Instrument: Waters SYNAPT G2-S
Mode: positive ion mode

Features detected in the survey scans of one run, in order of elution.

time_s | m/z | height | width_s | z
266 | 158.096 | 1.0e3 | 32 | 1
266 | 258.149 | 5.5e2 | 11 | -
266 | 259.889 | 2.9e2 | 17 | -
266 | 217.957 | 2.8e2 | 23 | -
266 | 295.892 | 2.7e2 | 54 | -
266 | 172.153 | 2.7e2 | 19 | -
266 | 123.965 | 2.2e2 | 60 | -
266 | 118.066 | 1.8e2 | 19 | -
266 | 156.961 | 1.6e2 | 25 | -
268 | 114.968 | 6.8e2 | 36 | -
268 | 140.994 | 3.5e2 | 53 | -
268 | 272.879 | 3.3e2 | 19 | -
268 | 407.151 | 3.2e2 | 17 | -
268 | 252.943 | 2.5e2 | 58 | -
268 | 293.852 | 2.3e2 | 11 | -
268 | 267.902 | 2.0e2 | 45 | -
268 | 260.889 | 1.9e2 | 17 | -
268 | 278.899 | 1.6e2 | 36 | -
268 | 324.863 | 1.5e2 | 13 | -
268 | 235.168 | 1.4e2 | 28 | -
270 | 192.943 | 5.0e2 | 27 | -
270 | 231.119 | 4.7e2 | 25 | -
270 | 248.900 | 4.7e2 | 121 | -
270 | 277.879 | 2.5e2 | 15 | -
270 | 211.930 | 2.4e2 | 40 | -
270 | 146.977 | 1.6e2 | 15 | -
272 | 213.889 | 5.9e2 | 16 | -
272 | 235.999 | 3.2e2 | 25 | -
272 | 95.973 | 1.4e2 | 16 | -
275 | 321.131 | 1.3e3 | 8 | -
275 | 283.173 | 5.3e2 | 19 | -
275 | 328.233 | 3.8e2 | 16 | -
275 | 222.113 | 3.3e2 | 32 | -
275 | 156.982 | 2.5e2 | 36 | -
275 | 112.052 | 2.3e2 | 12 | -
275 | 170.989 | 2.3e2 | 21 | -
275 | 141.936 | 1.8e2 | 21 | -
275 | 297.874 | 1.8e2 | 22 | -
275 | 298.880 | 1.6e2 | 15 | -
277 | 140.995 | 3.6e2 | 27 | -
277 | 209.928 | 2.7e2 | 19 | -
277 | 141.110 | 2.5e2 | 15 | -
277 | 214.920 | 2.2e2 | 15 | -
277 | 153.959 | 1.7e2 | 11 | -
277 | 381.154 | 1.7e2 | 21 | -
279 | 130.159 | 1.1e3 | 29 | -
279 | 365.178 | 1.0e3 | 13 | -
279 | 138.964 | 5.2e2 | 85 | -
279 | 242.888 | 3.5e2 | 10 | -
279 | 121.027 | 3.4e2 | 27 | -
279 | 183.912 | 3.3e2 | 67 | -
279 | 227.959 | 2.5e2 | 15 | -
279 | 205.929 | 2.5e2 | 47 | -
279 | 309.937 | 2.4e2 | 36 | -
279 | 114.957 | 2.2e2 | 23 | -
279 | 286.922 | 2.1e2 | 21 | -
279 | 135.043 | 1.4e2 | 19 | -
281 | 191.936 | 6.7e2 | 11 | -
281 | 166.958 | 5.3e2 | 13 | -
281 | 150.014 | 3.2e2 | 17 | -
281 | 143.996 | 3.0e2 | 64 | -
281 | 309.201 | 2.7e2 | 60 | -
281 | 318.217 | 2.5e2 | 17 | -
281 | 154.932 | 2.3e2 | 98 | -
281 | 186.008 | 2.3e2 | 32 | -
281 | 382.837 | 2.2e2 | 13 | -
281 | 429.236 | 2.1e2 | 17 | -
281 | 181.932 | 1.7e2 | 38 | -
283 | 207.985 | 1.3e3 | 198 | -
283 | 195.087 | 9.2e2 | 15 | -
283 | 142.962 | 6.4e2 | 13 | -
283 | 129.952 | 3.9e2 | 71 | -
283 | 265.901 | 2.4e2 | 19 | -
283 | 150.957 | 2.2e2 | 28 | -
283 | 180.989 | 2.0e2 | 17 | -
283 | 183.963 | 1.5e2 | 17 | -
285 | 195.914 | 5.2e2 | 19 | -
285 | 201.109 | 4.4e2 | 21 | -
285 | 126.970 | 3.9e2 | 36 | -
285 | 263.865 | 2.8e2 | 9 | -
285 | 111.092 | 2.8e2 | 121 | -
285 | 267.896 | 2.3e2 | 21 | -
285 | 142.991 | 2.1e2 | 21 | -
285 | 105.954 | 1.5e2 | 28 | -
288 | 234.932 | 4.2e2 | 45 | -
288 | 140.962 | 3.6e2 | 102 | -
288 | 156.964 | 2.5e2 | 17 | -
288 | 124.955 | 2.4e2 | 21 | -
288 | 268.911 | 2.4e2 | 19 | -
288 | 185.922 | 2.3e2 | 34 | -
288 | 297.086 | 2.1e2 | 40 | -
288 | 318.792 | 1.9e2 | 19 | -
290 | 281.099 | 4.4e2 | 45 | -
290 | 187.090 | 3.6e2 | 34 | -
290 | 336.864 | 3.6e2 | 36 | -
290 | 231.121 | 3.4e2 | 29 | -
290 | 149.980 | 2.5e2 | 15 | -
290 | 176.981 | 2.2e2 | 16 | -
290 | 277.898 | 2.0e2 | 19 | -
290 | 186.185 | 1.8e2 | 21 | -
290 | 279.861 | 1.8e2 | 25 | -
292 | 181.986 | 4.6e2 | 73 | -
292 | 170.976 | 2.8e2 | 45 | -
292 | 183.095 | 2.7e2 | 53 | -
292 | 272.880 | 2.7e2 | 36 | -
292 | 235.999 | 2.6e2 | 25 | -
292 | 391.281 | 2.5e2 | 25 | -
292 | 244.865 | 2.4e2 | 16 | -
292 | 199.941 | 2.3e2 | 17 | -
292 | 170.989 | 2.3e2 | 10 | -
294 | 136.931 | 5.0e2 | 45 | -
294 | 138.972 | 3.4e2 | 21 | -
294 | 313.904 | 2.9e2 | 45 | -
294 | 271.263 | 2.0e2 | 27 | -
296 | 365.155 | 2.1e3 | 8 | -
296 | 327.201 | 1.7e3 | 8 | -
296 | 155.125 | 6.4e2 | 19 | -
296 | 192.939 | 4.2e2 | 25 | -
296 | 144.966 | 3.5e2 | 67 | -
296 | 212.964 | 3.0e2 | 53 | -
296 | 121.039 | 2.2e2 | 25 | -
296 | 287.884 | 1.9e2 | 13 | -
296 | 172.153 | 1.8e2 | 12 | -
296 | 282.219 | 1.7e2 | 21 | -
296 | 247.865 | 1.7e2 | 14 | -
296 | 167.994 | 1.7e2 | 25 | -
298 | 409.202 | 1.1e3 | 10 | -
298 | 226.954 | 1.0e3 | 49 | -
298 | 275.146 | 3.6e2 | 13 | -
298 | 425.176 | 3.4e2 | 15 | -
298 | 103.955 | 3.1e2 | 62 | -
298 | 178.131 | 3.1e2 | 27 | -
298 | 295.895 | 2.8e2 | 15 | -
298 | 263.868 | 2.6e2 | 17 | -
298 | 203.106 | 2.1e2 | 23 | -
300 | 171.099 | 2.6e3 | 27 | 1
300 | 233.069 | 4.0e2 | 38 | -
300 | 141.970 | 2.6e2 | 14 | -
300 | 155.994 | 2.5e2 | 13 | -
300 | 84.938 | 2.3e2 | 21 | -
302 | 185.927 | 5.4e2 | 11 | -
302 | 213.109 | 4.9e2 | 36 | -
302 | 212.016 | 3.8e2 | 45 | -
302 | 165.984 | 2.8e2 | 21 | -
302 | 194.954 | 2.8e2 | 100 | -
302 | 210.950 | 2.5e2 | 26 | -
304 | 157.045 | 5.1e2 | 98 | -
304 | 189.936 | 3.0e2 | 72 | -
304 | 102.970 | 2.7e2 | 45 | -
304 | 156.078 | 2.6e2 | 45 | -
304 | 156.964 | 2.5e2 | 30 | -
304 | 190.944 | 2.2e2 | 27 | -
304 | 226.925 | 2.2e2 | 30 | -
304 | 220.904 | 1.8e2 | 38 | -
304 | 96.938 | 1.3e2 | 19 | -
307 | 275.891 | 5.8e2 | 51 | -
307 | 252.943 | 3.0e2 | 68 | -
307 | 128.971 | 2.7e2 | 40 | -
307 | 127.966 | 2.4e2 | 53 | -
307 | 111.023 | 2.1e2 | 58 | -
307 | 272.875 | 2.0e2 | 13 | -
309 | 179.990 | 1.1e3 | 230 | -
309 | 231.099 | 5.8e2 | 32 | -
309 | 172.955 | 5.4e2 | 121 | -
309 | 199.994 | 4.4e2 | 19 | -
309 | 257.965 | 3.1e2 | 13 | -
309 | 195.121 | 2.9e2 | 64 | -
309 | 313.907 | 2.9e2 | 22 | -
309 | 447.166 | 2.9e2 | 34 | -
309 | 143.958 | 2.3e2 | 25 | -
309 | 257.098 | 1.8e2 | 23 | -
311 | 277.096 | 8.7e2 | 23 | -
311 | 199.151 | 8.6e2 | 15 | -
311 | 246.936 | 2.7e2 | 21 | -
311 | 172.944 | 2.2e2 | 15 | -
311 | 267.951 | 1.9e2 | 34 | -
313 | 409.181 | 2.4e3 | 16 | -
313 | 371.226 | 2.2e3 | 8 | 1
313 | 388.252 | 1.1e3 | 6 | -
313 | 277.092 | 3.9e2 | 26 | -
313 | 234.946 | 3.8e2 | 27 | -
313 | 150.014 | 2.9e2 | 15 | -
313 | 125.973 | 2.7e2 | 49 | -
313 | 348.884 | 1.9e2 | 24 | -
313 | 128.019 | 1.9e2 | 51 | -
313 | 195.932 | 1.9e2 | 12 | -
313 | 121.972 | 1.7e2 | 19 | -
313 | 133.086 | 1.5e2 | 10 | -
315 | 409.184 | 1.9e3 | 12 | -
315 | 453.228 | 1.3e3 | 10 | -
315 | 198.000 | 1.2e3 | 85 | -
315 | 416.284 | 1.1e3 | 8 | -
315 | 112.967 | 4.4e2 | 49 | -
315 | 142.958 | 3.2e2 | 22 | -
315 | 193.132 | 3.1e2 | 10 | -
315 | 203.052 | 2.8e2 | 49 | -
315 | 194.942 | 2.5e2 | 8 | -
315 | 277.880 | 2.5e2 | 22 | -
315 | 172.153 | 2.2e2 | 29 | -
315 | 179.125 | 2.1e2 | 10 | -
315 | 304.892 | 2.1e2 | 21 | -
315 | 140.985 | 2.1e2 | 25 | -
315 | 162.997 | 1.8e2 | 21 | -
317 | 275.888 | 4.3e2 | 15 | -
317 | 407.188 | 3.6e2 | 17 | -
317 | 257.969 | 2.8e2 | 32 | -
317 | 298.880 | 2.8e2 | 23 | -
317 | 476.306 | 2.5e2 | 13 | -
317 | 161.970 | 2.5e2 | 60 | -
317 | 214.918 | 2.4e2 | 27 | -
317 | 274.899 | 2.3e2 | 28 | -
317 | 286.919 | 1.9e2 | 21 | -
319 | 148.018 | 8.0e2 | 126 | -
319 | 256.895 | 3.9e2 | 16 | -
319 | 207.947 | 3.1e2 | 113 | -
319 | 293.109 | 2.4e2 | 43 | -
319 | 120.011 | 2.3e2 | 11 | -
321 | 284.897 | 3.1e2 | 23 | -
321 | 391.281 | 2.2e2 | 17 | -
321 | 296.843 | 2.0e2 | 17 | -
321 | 183.923 | 1.9e2 | 21 | -
323 | 194.005 | 3.9e2 | 25 | -
323 | 183.932 | 3.2e2 | 68 | -
323 | 237.909 | 2.5e2 | 88 | -
323 | 208.912 | 2.3e2 | 28 | -
323 | 192.948 | 2.3e2 | 19 | -
323 | 313.850 | 1.9e2 | 11 | -
323 | 210.931 | 1.6e2 | 19 | -
326 | 256.890 | 3.5e2 | 95 | -
326 | 127.968 | 3.4e2 | 19 | -
326 | 199.094 | 2.5e2 | 28 | -
326 | 233.154 | 2.0e2 | 21 | -
328 | 245.135 | 1.7e3 | 11 | -
328 | 413.266 | 1.0e3 | 69 | 1
328 | 195.912 | 5.9e2 | 134 | -
328 | 170.990 | 3.8e2 | 19 | -
328 | 287.889 | 3.8e2 | 66 | -
328 | 195.099 | 2.3e2 | 25 | -
328 | 140.997 | 2.2e2 | 13 | -
328 | 236.027 | 1.8e2 | 17 | -
330 | 453.210 | 2.6e3 | 10 | 1
330 | 415.252 | 2.6e3 | 11 | -
330 | 432.281 | 2.5e3 | 13 | -
330 | 460.314 | 1.7e3 | 6 | -
330 | 497.255 | 1.2e3 | 10 | -
330 | 132.977 | 6.0e2 | 17 | -
330 | 198.003 | 5.1e2 | 12 | -
330 | 176.972 | 3.9e2 | 36 | -
330 | 284.893 | 3.9e2 | 88 | -
330 | 513.232 | 3.2e2 | 10 | -
330 | 175.131 | 3.1e2 | 56 | -
330 | 318.051 | 2.7e2 | 40 | -
332 | 199.995 | 5.6e2 | 12 | -
332 | 135.970 | 2.8e2 | 72 | -
332 | 158.971 | 2.6e2 | 43 | -
332 | 181.925 | 2.5e2 | 64 | -
332 | 184.923 | 2.5e2 | 60 | -
332 | 185.096 | 1.9e2 | 8 | -
334 | 300.201 | 4.7e2 | 34 | -
334 | 171.977 | 2.9e2 | 49 | -
334 | 321.149 | 2.7e2 | 19 | -
334 | 119.085 | 2.3e2 | 40 | -
334 | 156.982 | 2.2e2 | 12 | -
334 | 201.886 | 1.7e2 | 28 | -
334 | 117.935 | 1.6e2 | 17 | -
336 | 149.984 | 9.8e2 | 19 | -
336 | 429.238 | 6.0e2 | 53 | -
336 | 334.219 | 5.7e2 | 8 | -
336 | 235.870 | 3.5e2 | 110 | -
336 | 271.205 | 2.9e2 | 21 | -
336 | 253.141 | 2.5e2 | 21 | -
336 | 144.968 | 2.4e2 | 10 | -
336 | 250.122 | 2.4e2 | 19 | -
336 | 147.031 | 2.2e2 | 21 | -
336 | 301.896 | 1.6e2 | 23 | -
338 | 185.926 | 3.2e2 | 21 | -
338 | 150.014 | 3.0e2 | 24 | -
338 | 222.113 | 2.9e2 | 21 | -
338 | 143.959 | 1.9e2 | 11 | -
338 | 248.862 | 1.9e2 | 26 | -
338 | 215.088 | 1.7e2 | 10 | -
340 | 391.190 | 7.2e2 | 58 | -
340 | 363.196 | 5.0e2 | 6 | -
340 | 163.000 | 3.2e2 | 27 | -
340 | 219.948 | 2.6e2 | 15 | -
340 | 195.086 | 2.5e2 | 34 | -
340 | 217.958 | 2.4e2 | 24 | -
340 | 305.898 | 2.2e2 | 16 | -
340 | 261.886 | 2.1e2 | 23 | -
340 | 125.108 | 2.1e2 | 30 | -
342 | 174.985 | 7.2e2 | 166 | -
342 | 206.916 | 6.3e2 | 47 | -
342 | 177.949 | 3.9e2 | 43 | -
342 | 409.195 | 2.1e2 | 14 | -
344 | 459.279 | 2.8e3 | 7 | -
344 | 541.281 | 1.4e3 | 11 | 1
344 | 504.335 | 1.2e3 | 9 | -
344 | 199.180 | 7.3e2 | 19 | -
344 | 217.859 | 5.9e2 | 40 | -
344 | 259.151 | 5.0e2 | 13 | -
344 | 235.168 | 3.8e2 | 19 | -
344 | 170.991 | 3.6e2 | 47 | -
344 | 189.961 | 3.1e2 | 40 | -
344 | 193.920 | 2.9e2 | 21 | -
344 | 188.001 | 2.8e2 | 102 | -
344 | 102.970 | 2.7e2 | 29 | -
344 | 205.930 | 2.4e2 | 45 | -
347 | 195.121 | 3.9e2 | 34 | -
347 | 234.949 | 3.6e2 | 15 | -
347 | 176.972 | 3.3e2 | 56 | -
347 | 174.973 | 2.9e2 | 68 | -
347 | 132.102 | 2.6e2 | 21 | -
349 | 345.150 | 8.6e2 | 6 | -
349 | 495.240 | 6.7e2 | 9 | -
349 | 425.156 | 3.6e2 | 15 | -
349 | 120.011 | 2.9e2 | 36 | -
349 | 178.133 | 2.8e2 | 23 | -
349 | 102.948 | 2.2e2 | 23 | -
349 | 349.188 | 2.2e2 | 21 | -
349 | 125.972 | 2.0e2 | 17 | -
349 | 272.878 | 2.0e2 | 23 | -
349 | 233.099 | 1.9e2 | 34 | -
351 | 318.229 | 3.9e2 | 11 | -
351 | 191.142 | 2.9e2 | 9 | -
351 | 236.877 | 2.8e2 | 38 | -
351 | 147.963 | 2.5e2 | 108 | -
351 | 363.790 | 2.2e2 | 32 | -
351 | 211.931 | 2.1e2 | 17 | -
351 | 201.110 | 1.6e2 | 28 | -
353 | 414.268 | 2.9e2 | 26 | -
353 | 130.064 | 2.6e2 | 36 | -
353 | 190.948 | 2.4e2 | 29 | -
353 | 208.912 | 2.0e2 | 26 | -
355 | 194.117 | 1.6e3 | 143 | -
355 | 111.968 | 1.4e3 | 196 | -
355 | 100.957 | 5.7e2 | 34 | -
355 | 213.922 | 5.6e2 | 92 | -
355 | 270.041 | 4.0e2 | 10 | -
355 | 219.897 | 3.9e2 | 77 | -
355 | 233.078 | 3.4e2 | 72 | -
355 | 143.996 | 3.0e2 | 23 | -
355 | 271.209 | 2.6e2 | 21 | -
358 | 503.304 | 2.5e3 | 8 | -
358 | 407.224 | 1.3e3 | 10 | -
358 | 585.308 | 1.3e3 | 8 | -
358 | 423.197 | 7.8e2 | 8 | -
358 | 580.352 | 5.2e2 | 8 | -
358 | 259.892 | 4.8e2 | 58 | -
358 | 55.934 | 2.3e2 | 53 | -
358 | 265.905 | 2.2e2 | 12 | -
358 | 186.957 | 1.9e2 | 8 | -
358 | 151.113 | 1.8e2 | 17 | -
360 | 258.149 | 4.9e2 | 38 | -
360 | 148.962 | 4.7e2 | 71 | -
360 | 377.188 | 4.2e2 | 8 | -
360 | 132.004 | 4.1e2 | 64 | -
360 | 142.960 | 4.0e2 | 40 | -
360 | 432.278 | 2.3e2 | 14 | -
360 | 260.888 | 2.0e2 | 12 | -
360 | 282.220 | 2.0e2 | 13 | -
360 | 124.087 | 1.9e2 | 28 | -
360 | 147.030 | 1.8e2 | 13 | -
360 | 150.957 | 1.7e2 | 10 | -
362 | 236.938 | 9.1e2 | 187 | -
362 | 317.049 | 9.0e2 | 66 | -
362 | 539.263 | 4.9e2 | 11 | -
362 | 195.959 | 4.6e2 | 27 | -
362 | 250.118 | 4.3e2 | 128 | -
362 | 347.816 | 3.1e2 | 16 | -
362 | 121.027 | 3.0e2 | 21 | -
362 | 190.944 | 2.9e2 | 17 | -
362 | 212.016 | 2.6e2 | 30 | -
362 | 138.986 | 2.3e2 | 25 | -
364 | 97.008 | 1.3e3 | 168 | -
364 | 209.949 | 7.0e2 | 45 | -
364 | 184.969 | 6.6e2 | 60 | -
364 | 248.900 | 5.5e2 | 38 | -
364 | 139.050 | 4.0e2 | 106 | -
364 | 115.979 | 2.6e2 | 117 | -
366 | 108.959 | 9.6e2 | 60 | -
366 | 169.977 | 3.9e2 | 23 | -
366 | 154.968 | 3.7e2 | 38 | -
366 | 192.940 | 3.3e2 | 56 | -
366 | 143.960 | 2.9e2 | 13 | -
366 | 217.955 | 2.9e2 | 19 | -
366 | 158.972 | 2.8e2 | 11 | -
366 | 213.969 | 2.4e2 | 30 | -
366 | 408.789 | 2.0e2 | 11 | -
366 | 453.228 | 2.0e2 | 27 | -
368 | 547.332 | 2.2e3 | 6 | -
368 | 592.390 | 1.5e3 | 8 | -
368 | 132.976 | 8.2e2 | 81 | -
368 | 142.966 | 7.7e2 | 40 | -
368 | 281.099 | 6.5e2 | 34 | -
368 | 429.242 | 5.5e2 | 36 | -
368 | 287.891 | 3.7e2 | 19 | -
368 | 143.980 | 3.7e2 | 72 | -
368 | 313.904 | 3.1e2 | 49 | -
368 | 71.929 | 3.0e2 | 60 | -
371 | 451.250 | 2.6e3 | 6 | -
